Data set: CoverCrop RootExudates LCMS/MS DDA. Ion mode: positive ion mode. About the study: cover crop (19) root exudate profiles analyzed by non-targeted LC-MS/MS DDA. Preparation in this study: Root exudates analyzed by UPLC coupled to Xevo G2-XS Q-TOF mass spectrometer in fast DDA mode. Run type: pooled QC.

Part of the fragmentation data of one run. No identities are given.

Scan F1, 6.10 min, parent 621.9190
228.154 [30] 265.114 [21] 341.241 [27] 379.776 [18] 380.269 [17] 436.313 [16] 436.331 [26] 443.301 [19] 454.338 [17] 483.847 [18] 492.846 [27] 492.871 [62] 493.363 [59] 493.875 [22] 501.867 [15] 512.384 [34] 549.401 [100] 549.898 [48] 556.390 [53] 556.884 [36] 613.432 [62] 613.932 [26]

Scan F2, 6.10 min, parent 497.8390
99.046 [21] 100.082 [18] 114.091 [54] 117.052 [25] 121.067 [22] 196.176 [24] 209.164 [26] 210.150 [100] 213.204 [22] 228.158 [17] 275.210 [64] 283.238 [22] 324.765 [32] 332.240 [18] 337.226 [20] 414.321 [19] 416.180 [17] 431.308 [26] 432.326 [28] 436.330 [52] 480.191 [16] 487.514 [20]

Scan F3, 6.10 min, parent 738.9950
255.097 [58] 267.077 [61] 280.089 [41] 307.146 [41] 396.138 [42] 467.215 [39] 477.237 [39] 477.282 [39] 502.126 [86] 525.374 [62] 527.670 [39] 540.641 [70] 553.745 [100] 593.357 [94] 622.051 [55] 651.953 [84] 652.832 [48] 697.424 [55] 710.275 [53] 717.000 [44] 723.394 [41] 732.891 [66]

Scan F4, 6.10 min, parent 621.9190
114.092 [28] 228.158 [42] 228.171 [37] 341.242 [51] 408.281 [22] 415.819 [44] 464.822 [54] 465.327 [31] 470.318 [22] 484.364 [23] 492.856 [57] 493.368 [38] 501.357 [45] 549.392 [100] 549.411 [62] 549.906 [43] 550.395 [31] 555.885 [30] 557.402 [21] 592.843 [20] 612.930 [58] 613.439 [70]

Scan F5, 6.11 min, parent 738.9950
196.133 [1] 229.048 [1] 422.167 [1] 425.092 [1] 425.193 [1] 478.059 [2] 513.719 [1] 548.369 [1] 580.789 [1] 584.378 [1] 600.369 [1] 611.951 [2] 628.344 [1] 632.206 [1] 658.287 [1] 661.450 [1] 683.162 [1] 684.947 [1] 689.911 [1] 711.237 [1] 721.349 [1] 739.006 [100]

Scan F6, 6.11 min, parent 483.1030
114.094 [5] 149.027 [17] 193.051 [100] 196.169 [7] 202.216 [13] 210.151 [6] 228.167 [9] 233.040 [15] 237.076 [70] 251.096 [9] 276.737 [7] 277.070 [34] 278.072 [5] 283.108 [5] 283.250 [10] 322.254 [6] 339.213 [5] 343.317 [5] 363.073 [14] 425.083 [33] 455.363 [5] 475.287 [8]

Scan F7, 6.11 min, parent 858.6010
199.083 [1] 401.188 [1] 481.294 [1] 481.934 [1] 493.139 [1] 567.425 [1] 594.253 [1] 615.372 [1] 621.221 [1] 638.604 [1] 644.682 [1] 646.233 [1] 736.166 [1] 744.044 [1] 752.935 [1] 761.003 [1] 768.313 [1] 819.453 [1] 828.278 [1] 842.932 [1] 854.438 [2] 858.602 [100]

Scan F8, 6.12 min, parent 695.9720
141.089 [42] 141.913 [45] 142.057 [55] 171.856 [55] 268.221 [79] 271.145 [100] 280.109 [55] 282.138 [54] 423.092 [42] 444.510 [61] 471.167 [48] 475.175 [42] 512.161 [48] 523.294 [67] 534.160 [49] 541.140 [55] 609.890 [43] 625.726 [45] 638.951 [64] 649.172 [72] 659.991 [52] 665.941 [69]

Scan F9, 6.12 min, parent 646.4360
215.124 [60] 215.135 [100] 216.132 [27] 259.156 [72] 286.725 [31] 303.173 [32] 303.184 [31] 347.215 [29] 389.132 [23] 391.236 [16] 391.248 [17] 435.255 [20] 467.071 [16] 480.367 [16] 497.355 [16] 515.887 [21] 545.934 [23] 550.641 [18] 550.780 [20] 555.257 [16] 611.370 [23] 629.309 [17]

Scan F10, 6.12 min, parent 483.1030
114.093 [24] 122.061 [16] 149.021 [29] 193.050 [100] 230.223 [15] 237.071 [21] 237.083 [46] 251.107 [17] 266.210 [19] 267.745 [24] 276.724 [12] 277.063 [14] 277.074 [47] 283.243 [23] 284.224 [29] 285.748 [20] 322.257 [15] 363.064 [19] 425.096 [50] 426.088 [13] 438.297 [12] 448.353 [15]

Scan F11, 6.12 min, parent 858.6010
133.088 [1] 139.918 [1] 344.159 [1] 413.194 [1] 513.176 [1] 601.182 [1] 676.174 [1] 676.276 [1] 700.721 [1] 733.204 [1] 752.190 [2] 780.051 [1] 783.627 [1] 784.807 [1] 791.305 [1] 795.353 [1] 800.225 [1] 820.279 [1] 838.008 [1] 841.225 [1] 850.814 [1] 858.602 [100]

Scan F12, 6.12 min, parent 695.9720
257.091 [25] 262.133 [21] 315.201 [39] 337.042 [100] 351.115 [20] 359.129 [24] 377.368 [18] 396.340 [29] 399.247 [18] 517.821 [34] 523.108 [28] 529.198 [21] 564.404 [54] 595.937 [18] 627.206 [21] 642.802 [28] 648.770 [25] 651.676 [20] 656.989 [21] 667.923 [21] 674.169 [21] 675.509 [19]

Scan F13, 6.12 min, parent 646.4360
133.090 [51] 144.086 [87] 215.124 [80] 215.136 [100] 259.147 [37] 303.190 [39] 328.133 [52] 369.188 [32] 379.282 [34] 403.121 [44] 435.150 [66] 506.452 [36] 538.305 [44] 548.314 [38] 572.918 [41] 579.154 [33] 591.829 [37] 604.778 [41] 611.382 [41] 629.345 [40] 629.409 [36] 639.582 [40]

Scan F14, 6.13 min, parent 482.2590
89.059 [18] 114.096 [32] 133.086 [15] 144.079 [26] 149.032 [19] 177.112 [14] 193.050 [39] 196.173 [25] 210.119 [16] 227.174 [20] 228.159 [24] 237.086 [22] 306.164 [21] 398.831 [14] 401.208 [16] 464.266 [27] 482.252 [100]

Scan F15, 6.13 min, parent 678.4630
121.068 [19] 309.067 [18] 408.296 [18] 464.828 [18] 483.867 [21] 493.351 [19] 496.270 [27] 546.911 [28] 549.396 [55] 549.906 [33] 556.408 [28] 605.444 [24] 605.939 [100] 606.430 [22] 606.452 [83] 612.940 [20] 613.938 [25] 614.955 [27] 616.028 [24] 669.477 [39] 669.960 [29] 669.980 [98]

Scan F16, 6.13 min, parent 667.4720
140.073 [9] 245.188 [10] 333.069 [8] 397.305 [8] 466.374 [10] 471.372 [10] 481.864 [8] 510.898 [10] 538.419 [22] 538.925 [11] 545.885 [13] 547.424 [11] 594.936 [8] 594.960 [18] 595.453 [10] 601.246 [8] 601.965 [11] 655.163 [8] 658.474 [24] 658.510 [8] 659.002 [26] 667.465 [100]

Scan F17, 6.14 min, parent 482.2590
89.063 [46] 114.093 [100] 114.100 [23] 115.089 [17] 144.073 [19] 155.130 [18] 193.037 [17] 210.159 [21] 220.185 [17] 226.144 [18] 226.203 [29] 227.173 [18] 251.107 [19] 293.146 [21] 352.236 [28] 363.736 [28] 400.837 [27] 437.350 [17] 482.256 [90]

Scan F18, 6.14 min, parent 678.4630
227.176 [18] 228.158 [15] 404.139 [16] 416.810 [16] 480.732 [23] 492.861 [17] 493.376 [15] 549.405 [27] 555.916 [26] 556.399 [20] 557.917 [16] 599.306 [20] 605.947 [69] 606.449 [26] 612.932 [35] 613.452 [39] 664.529 [52] 669.449 [25] 669.479 [100] 669.980 [81] 670.477 [50] 674.726 [28]

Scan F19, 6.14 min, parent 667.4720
114.088 [6] 428.330 [6] 481.886 [9] 501.393 [9] 510.367 [8] 511.613 [9] 530.321 [7] 538.413 [10] 545.404 [7] 545.899 [7] 585.984 [8] 593.951 [8] 594.951 [15] 595.450 [18] 595.945 [7] 603.435 [11] 649.976 [7] 658.474 [16] 658.969 [10] 658.988 [34] 659.505 [8] 667.474 [100]

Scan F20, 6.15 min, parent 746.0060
267.168 [1] 307.082 [1] 307.179 [1] 374.988 [1] 494.988 [1] 500.150 [1] 512.302 [1] 560.858 [1] 596.823 [1] 609.168 [1] 621.420 [1] 645.445 [1] 689.020 [1] 703.315 [1] 714.492 [2] 715.773 [1] 723.387 [1] 728.258 [1] 730.329 [1] 742.267 [1] 742.367 [1] 746.016 [100]

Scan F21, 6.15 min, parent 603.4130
99.047 [31] 100.081 [44] 133.080 [34] 133.094 [100] 143.076 [30] 161.080 [30] 177.116 [34] 181.133 [43] 213.137 [31] 292.144 [29] 302.184 [55] 305.191 [43] 362.266 [31] 382.306 [44] 391.886 [34] 446.875 [31] 457.303 [45] 487.821 [33] 494.345 [34] 516.287 [34] 580.775 [30] 586.306 [40]

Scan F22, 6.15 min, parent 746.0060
99.045 [1] 100.114 [1] 215.098 [1] 363.250 [1] 372.085 [1] 403.253 [1] 416.013 [1] 491.141 [1] 507.828 [1] 528.776 [1] 549.188 [1] 579.157 [1] 581.589 [1] 587.092 [1] 608.227 [1] 608.578 [1] 623.940 [1] 657.183 [1] 660.934 [1] 681.753 [1] 738.045 [1] 746.014 [100]

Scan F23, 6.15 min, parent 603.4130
99.053 [100] 114.091 [64] 134.094 [41] 178.116 [35] 341.252 [73] 361.133 [56] 363.131 [36] 364.203 [45] 385.243 [33] 392.241 [41] 409.222 [30] 410.829 [30] 420.121 [32] 437.142 [34] 461.235 [37] 516.722 [31] 524.273 [33] 525.741 [78] 525.870 [41] 532.894 [31] 538.362 [50] 543.335 [32]

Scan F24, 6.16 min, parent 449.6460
112.083 [22] 114.091 [100] 115.094 [18] 148.121 [18] 155.131 [21] 178.071 [18] 196.170 [23] 209.160 [14] 210.146 [13] 213.201 [31] 220.187 [32] 235.139 [18] 240.125 [14] 268.214 [31] 289.146 [22] 305.144 [14] 323.247 [17] 327.085 [17] 364.172 [14] 389.812 [18] 433.183 [14] 446.862 [17]

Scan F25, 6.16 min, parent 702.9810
89.060 [2] 174.086 [2] 242.176 [1] 273.130 [6] 273.141 [13] 291.216 [2] 367.120 [3] 419.224 [2] 443.291 [2] 445.696 [1] 459.157 [2] 502.081 [2] 506.684 [2] 544.401 [2] 553.116 [1] 611.176 [3] 622.174 [2] 663.216 [2] 681.463 [2] 685.316 [2] 689.648 [2] 702.988 [100]

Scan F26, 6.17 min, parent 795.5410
175.151 [2] 183.025 [2] 270.158 [3] 312.093 [2] 518.172 [2] 564.191 [2] 566.691 [2] 584.699 [3] 604.665 [2] 613.034 [3] 633.841 [2] 647.255 [2] 659.757 [4] 688.325 [4] 695.230 [3] 711.454 [2] 718.742 [3] 732.779 [2] 757.875 [2] 776.988 [2] 779.433 [2] 795.548 [100]

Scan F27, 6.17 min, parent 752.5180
113.066 [2] 113.072 [3] 117.095 [1] 133.092 [2] 167.092 [3] 178.123 [2] 231.091 [2] 254.092 [2] 333.190 [3] 409.152 [3] 419.732 [1] 432.149 [2] 487.294 [2] 510.244 [1] 536.807 [2] 558.026 [1] 579.911 [2] 600.160 [1] 649.388 [2] 660.186 [3] 677.992 [3] 752.529 [100]

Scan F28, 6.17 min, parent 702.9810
149.029 [35] 273.132 [64] 273.143 [100] 339.119 [13] 367.110 [24] 405.191 [14] 407.242 [15] 443.355 [16] 509.380 [22] 511.370 [30] 515.852 [15] 543.249 [19] 551.173 [16] 573.191 [15] 628.901 [15] 630.875 [20] 631.248 [18] 640.198 [16] 657.212 [18] 660.472 [23] 687.006 [17] 694.517 [16]

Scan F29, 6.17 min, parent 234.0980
97.069 [29] 103.064 [35] 106.067 [22] 108.091 [45] 115.053 [22] 116.052 [43] 127.055 [57] 128.061 [81] 129.063 [46] 129.073 [100] 129.081 [45] 133.113 [45] 133.937 [27] 153.082 [24] 156.079 [22] 156.091 [52] 170.915 [21] 177.082 [27] 189.171 [33] 191.076 [34] 192.152 [35] 204.117 [34]

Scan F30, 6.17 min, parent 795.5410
179.074 [9] 248.132 [4] 279.172 [5] 400.199 [5] 513.243 [4] 538.303 [4] 549.209 [4] 576.804 [4] 593.050 [4] 640.667 [4] 651.425 [5] 668.274 [5] 673.450 [5] 688.470 [4] 698.296 [8] 715.043 [13] 740.261 [4] 775.956 [5] 778.262 [5] 778.415 [10] 786.859 [5] 795.534 [100]

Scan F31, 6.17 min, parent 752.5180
89.058 [1] 112.108 [2] 177.122 [3] 233.164 [2] 246.078 [3] 279.130 [1] 363.117 [3] 482.343 [2] 504.300 [2] 508.922 [1] 515.362 [1] 532.344 [3] 553.402 [1] 573.609 [1] 589.898 [1] 603.417 [2] 631.185 [2] 667.277 [2] 684.169 [5] 717.116 [1] 724.696 [1] 752.527 [100]

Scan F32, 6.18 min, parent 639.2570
121.063 [4] 121.068 [5] 152.104 [7] 178.085 [22] 242.976 [5] 266.075 [4] 298.112 [4] 307.102 [6] 325.109 [100] 326.110 [17] 351.090 [81] 352.092 [16] 352.107 [4] 353.105 [7] 425.837 [5] 462.191 [51] 463.202 [6] 463.217 [5] 502.195 [4] 505.070 [5] 508.270 [4] 630.201 [4]

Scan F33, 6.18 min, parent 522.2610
89.065 [100] 114.088 [73] 149.024 [57] 205.081 [67] 208.134 [48] 213.009 [81] 215.181 [70] 217.888 [93] 228.052 [48] 248.123 [64] 264.069 [45] 265.110 [57] 266.125 [51] 291.744 [71] 349.205 [51] 363.211 [68] 381.175 [87] 419.239 [52] 441.812 [54] 461.229 [58] 465.106 [52] 484.742 [51]

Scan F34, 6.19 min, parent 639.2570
121.068 [3] 152.108 [9] 178.081 [4] 178.090 [13] 179.089 [4] 265.094 [4] 293.077 [4] 295.107 [4] 307.098 [8] 325.110 [100] 326.115 [14] 326.124 [5] 351.088 [63] 352.092 [14] 462.191 [40] 502.189 [9] 544.101 [4] 590.355 [3] 617.445 [6] 639.259 [4]

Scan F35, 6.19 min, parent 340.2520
81.070 [4] 147.134 [4] 187.145 [5] 195.067 [4] 195.079 [3] 204.186 [3] 222.187 [100] 223.184 [8] 223.198 [6] 240.194 [27] 240.203 [12] 241.195 [5] 258.218 [4]

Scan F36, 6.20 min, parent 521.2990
111.052 [93] 114.089 [100] 145.075 [57] 147.085 [45] 149.024 [73] 206.128 [51] 224.124 [45] 239.087 [51] 265.107 [72] 275.204 [45] 318.146 [55] 334.230 [49] 359.204 [60] 363.165 [78] 398.276 [45] 419.073 [45] 420.252 [49] 424.358 [63] 440.229 [61] 461.009 [55] 461.149 [63] 481.205 [69]

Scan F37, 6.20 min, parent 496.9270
133.087 [26] 133.094 [76] 144.080 [60] 148.124 [25] 149.023 [26] 189.060 [23] 207.069 [34] 228.165 [24] 239.092 [30] 246.149 [22] 253.240 [24] 281.736 [31] 287.078 [24] 324.701 [28] 331.223 [28] 383.149 [25] 405.252 [40] 416.298 [21] 449.341 [23] 474.802 [22] 480.268 [49] 496.930 [100]

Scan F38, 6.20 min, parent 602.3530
89.062 [100] 90.067 [40] 99.043 [52] 117.062 [74] 133.086 [58] 196.178 [52] 268.116 [33] 269.156 [39] 279.124 [54] 286.120 [33] 296.155 [58] 325.046 [48] 325.232 [42] 365.768 [53] 391.241 [43] 421.155 [34] 453.389 [45] 459.811 [33] 531.601 [33] 543.366 [49] 585.353 [76] 602.353 [36]

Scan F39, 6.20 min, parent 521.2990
99.045 [37] 105.035 [26] 114.089 [25] 114.098 [36] 117.134 [25] 149.022 [41] 170.124 [23] 182.190 [23] 196.179 [26] 207.069 [25] 209.167 [24] 223.097 [27] 253.173 [43] 277.240 [42] 298.076 [30] 330.929 [100] 351.097 [26] 375.167 [33] 412.209 [25] 421.112 [24] 477.215 [30] 499.273 [43]

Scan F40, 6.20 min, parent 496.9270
86.104 [45] 121.067 [36] 149.015 [35] 207.067 [60] 228.164 [58] 247.207 [100] 254.107 [35] 265.102 [58] 267.136 [35] 287.128 [65] 289.087 [38] 310.193 [38] 324.101 [53] 334.900 [34] 375.198 [34] 378.142 [35] 405.168 [42] 439.248 [65] 445.265 [48] 480.318 [32] 480.350 [50] 489.070 [32]

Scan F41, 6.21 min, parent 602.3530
133.083 [39] 133.089 [100] 159.017 [35] 162.075 [39] 175.100 [89] 177.107 [45] 224.132 [50] 259.153 [46] 343.082 [74] 344.083 [36] 349.217 [33] 384.068 [49] 407.799 [40] 425.278 [36] 468.269 [34] 487.889 [38] 541.124 [44] 556.199 [34] 567.015 [55] 584.392 [41] 585.445 [74] 590.074 [39]

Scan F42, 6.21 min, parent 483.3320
95.078 [17] 100.117 [59] 114.093 [100] 121.073 [16] 137.066 [16] 155.129 [18] 196.178 [18] 210.153 [31] 245.207 [16] 248.216 [19] 276.735 [50] 291.075 [25] 309.258 [22] 311.136 [21] 327.121 [21] 342.291 [18] 353.291 [20] 364.079 [20] 397.312 [38] 398.831 [22] 419.298 [15] 472.307 [17]

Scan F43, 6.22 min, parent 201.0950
67.059 [45] 69.074 [27] 91.053 [45] 91.060 [100] 105.035 [97] 105.073 [25] 106.044 [29] 106.075 [25] 111.061 [25] 115.053 [45] 127.055 [30] 127.063 [37] 128.063 [34] 129.072 [77] 131.057 [47] 141.068 [37] 142.072 [29] 143.084 [25] 145.116 [29] 155.089 [45] 168.097 [24] 183.120 [38]

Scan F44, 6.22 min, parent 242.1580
91.055 [7] 95.092 [7] 157.106 [18] 158.095 [7] 162.002 [7] 167.092 [9] 169.104 [8] 171.103 [5] 171.114 [7] 184.116 [60] 185.116 [9] 185.124 [13] 198.123 [5] 199.095 [7] 199.137 [100] 200.144 [18] 200.155 [6] 210.113 [5] 212.146 [21] 213.151 [14] 227.069 [6] 227.164 [18]

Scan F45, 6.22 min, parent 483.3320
111.051 [15] 114.092 [100] 159.017 [8] 166.138 [11] 213.193 [10] 213.206 [9] 215.055 [8] 229.148 [10] 268.219 [17] 273.907 [14] 279.209 [12] 310.124 [10] 333.270 [10] 335.121 [8] 341.242 [10] 341.783 [11] 357.746 [9] 363.064 [14] 435.334 [8] 436.331 [9] 445.342 [11] 446.363 [9]

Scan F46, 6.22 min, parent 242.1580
86.105 [9] 91.057 [9] 113.108 [9] 129.073 [17] 137.017 [9] 147.045 [11] 158.093 [12] 159.958 [9] 168.094 [10] 170.099 [9] 172.121 [16] 183.111 [10] 185.112 [17] 185.120 [22] 198.122 [19] 199.136 [100] 200.141 [29] 213.150 [30] 213.161 [17] 214.153 [12] 226.158 [28] 227.166 [28]

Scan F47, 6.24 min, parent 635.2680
157.037 [4] 207.073 [4] 329.136 [100] 330.134 [12] 410.306 [6] 435.963 [5] 463.123 [4] 493.357 [4] 501.259 [4] 502.352 [8] 517.482 [10] 527.895 [6] 535.731 [5] 548.117 [9] 560.487 [4] 563.380 [4] 591.272 [5] 592.428 [5] 619.061 [7] 626.816 [8] 626.946 [5] 635.270 [14]

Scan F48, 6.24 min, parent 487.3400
71.089 [23] 114.091 [100] 116.056 [38] 149.033 [27] 193.061 [24] 196.171 [30] 213.194 [48] 229.116 [28] 286.079 [31] 296.234 [32] 309.161 [25] 312.233 [39] 315.075 [25] 324.756 [38] 367.954 [36] 406.220 [29] 424.853 [25] 440.365 [25] 446.355 [29] 447.363 [36] 469.275 [29] 470.321 [37]

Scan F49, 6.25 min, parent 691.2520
483.583 [46] 509.414 [60] 514.359 [100] 641.590 [48] 651.891 [96]

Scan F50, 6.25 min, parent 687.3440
114.093 [4] 151.046 [3] 234.158 [4] 349.270 [6] 379.083 [14] 388.951 [5] 511.327 [86] 512.330 [14] 513.353 [3] 521.883 [3] 538.369 [3] 574.956 [3] 669.357 [4] 679.481 [3] 687.354 [100]

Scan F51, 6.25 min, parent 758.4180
315.101 [3] 341.112 [3] 422.164 [3] 424.222 [4] 450.762 [2] 489.313 [3] 559.370 [3] 571.117 [2] 593.894 [2] 612.049 [2] 635.850 [7] 656.561 [2] 664.310 [2] 706.956 [3] 723.453 [5] 740.393 [2] 743.048 [2] 745.046 [3] 749.491 [4] 750.147 [3] 754.934 [2] 758.423 [100]

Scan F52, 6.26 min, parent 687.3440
253.163 [6] 319.074 [4] 348.128 [7] 349.268 [13] 349.284 [4] 355.182 [5] 355.202 [7] 379.090 [21] 380.102 [3] 413.220 [5] 511.325 [100] 512.325 [31] 517.101 [3] 591.735 [5] 610.932 [8] 670.209 [3] 679.485 [5] 679.948 [7]

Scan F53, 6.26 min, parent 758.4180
342.253 [5] 380.186 [8] 402.075 [6] 402.911 [6] 446.181 [5] 452.960 [14] 455.720 [5] 462.161 [5] 502.238 [5] 517.070 [5] 534.264 [6] 535.228 [5] 538.405 [7] 594.224 [5] 635.809 [6] 639.277 [11] 650.231 [8] 688.336 [13] 691.671 [7] 713.881 [6] 718.272 [8] 758.420 [100]

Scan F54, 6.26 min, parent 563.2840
89.062 [41] 149.021 [45] 176.123 [22] 207.060 [44] 207.072 [100] 208.064 [29] 209.964 [19] 210.113 [28] 227.094 [21] 231.186 [19] 263.098 [34] 291.167 [22] 362.300 [19] 367.943 [21] 367.978 [19] 375.073 [19] 418.234 [20] 437.259 [19] 481.777 [25] 484.048 [26] 526.238 [49] 555.233 [29]

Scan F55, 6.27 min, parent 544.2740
114.091 [53] 140.866 [27] 207.070 [58] 234.147 [27] 251.103 [56] 251.169 [26] 257.098 [100] 266.189 [29] 328.176 [27] 333.171 [37] 362.148 [29] 400.998 [27] 418.038 [31] 419.173 [30] 422.151 [35] 433.060 [30] 435.278 [44] 448.221 [31] 456.221 [44] 470.257 [41] 472.872 [37] 509.187 [27]

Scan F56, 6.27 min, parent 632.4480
83.092 [38] 149.029 [30] 207.135 [42] 227.185 [100] 283.068 [28] 341.012 [42] 353.141 [27] 366.220 [28] 379.285 [32] 423.331 [61] 429.978 [27] 447.752 [27] 465.749 [25] 486.306 [26] 493.275 [38] 540.963 [40] 559.254 [25] 560.112 [26] 567.434 [39] 587.784 [27] 590.496 [42] 591.319 [72]

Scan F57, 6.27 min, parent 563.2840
83.090 [12] 127.082 [49] 133.088 [11] 149.019 [18] 149.025 [17] 177.125 [17] 197.052 [9] 207.065 [100] 293.198 [9] 299.046 [18] 317.687 [9] 338.153 [14] 341.110 [9] 379.068 [25] 389.833 [16] 391.229 [11] 395.216 [17] 449.122 [9] 499.028 [13] 545.361 [11] 546.305 [10] 546.803 [14]

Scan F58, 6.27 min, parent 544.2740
84.050 [53] 112.115 [87] 114.051 [70] 133.083 [79] 200.038 [58] 226.041 [53] 305.197 [74] 317.260 [57] 349.179 [55] 364.243 [53] 368.968 [62] 369.293 [58] 376.069 [53] 415.223 [64] 452.376 [87] 490.389 [96] 501.314 [100] 505.242 [96] 526.150 [58] 527.159 [58] 527.205 [57] 535.908 [92]

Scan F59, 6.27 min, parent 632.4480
140.071 [36] 205.158 [47] 207.071 [70] 225.149 [55] 256.180 [34] 289.099 [47] 301.076 [100] 309.196 [42] 316.169 [38] 336.171 [41] 383.294 [38] 393.459 [36] 406.245 [35] 542.367 [47] 554.855 [91] 560.414 [39] 569.278 [51] 571.522 [46] 572.341 [38] 579.590 [59] 583.820 [74] 588.730 [48]

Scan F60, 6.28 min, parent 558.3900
99.044 [11] 100.117 [12] 114.091 [42] 164.113 [13] 195.191 [13] 228.157 [21] 229.044 [11] 276.728 [12] 281.112 [62] 281.122 [100] 301.080 [56] 304.147 [15] 330.264 [12] 341.276 [10] 371.153 [22] 386.977 [10] 411.180 [13] 430.007 [10] 463.728 [21] 474.891 [12] 541.308 [13] 558.385 [20]

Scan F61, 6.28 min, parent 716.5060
114.090 [4] 209.073 [4] 214.968 [6] 215.133 [18] 373.088 [4] 419.737 [6] 438.316 [4] 451.164 [7] 460.162 [8] 485.244 [6] 490.843 [8] 561.240 [4] 584.297 [7] 609.240 [4] 651.095 [7] 670.275 [4] 671.152 [5] 675.063 [6] 678.750 [5] 699.756 [18] 700.254 [5] 716.515 [100]

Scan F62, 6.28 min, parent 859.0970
155.087 [4] 164.141 [3] 215.103 [3] 263.151 [6] 301.075 [3] 330.148 [4] 359.130 [3] 415.262 [3] 439.210 [7] 463.077 [3] 481.967 [3] 561.192 [3] 571.729 [3] 594.182 [3] 629.907 [4] 637.953 [3] 642.503 [4] 645.706 [3] 786.349 [3] 816.264 [4] 841.445 [4] 859.098 [100]

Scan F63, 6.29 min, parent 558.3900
100.114 [18] 112.115 [6] 114.094 [10] 133.090 [8] 134.099 [7] 161.082 [11] 180.118 [15] 205.115 [13] 272.111 [7] 281.117 [100] 301.078 [32] 336.120 [6] 337.098 [7] 365.234 [8] 381.812 [6] 386.305 [9] 386.971 [7] 389.819 [8] 397.320 [6] 409.981 [6] 466.220 [6] 533.389 [7]
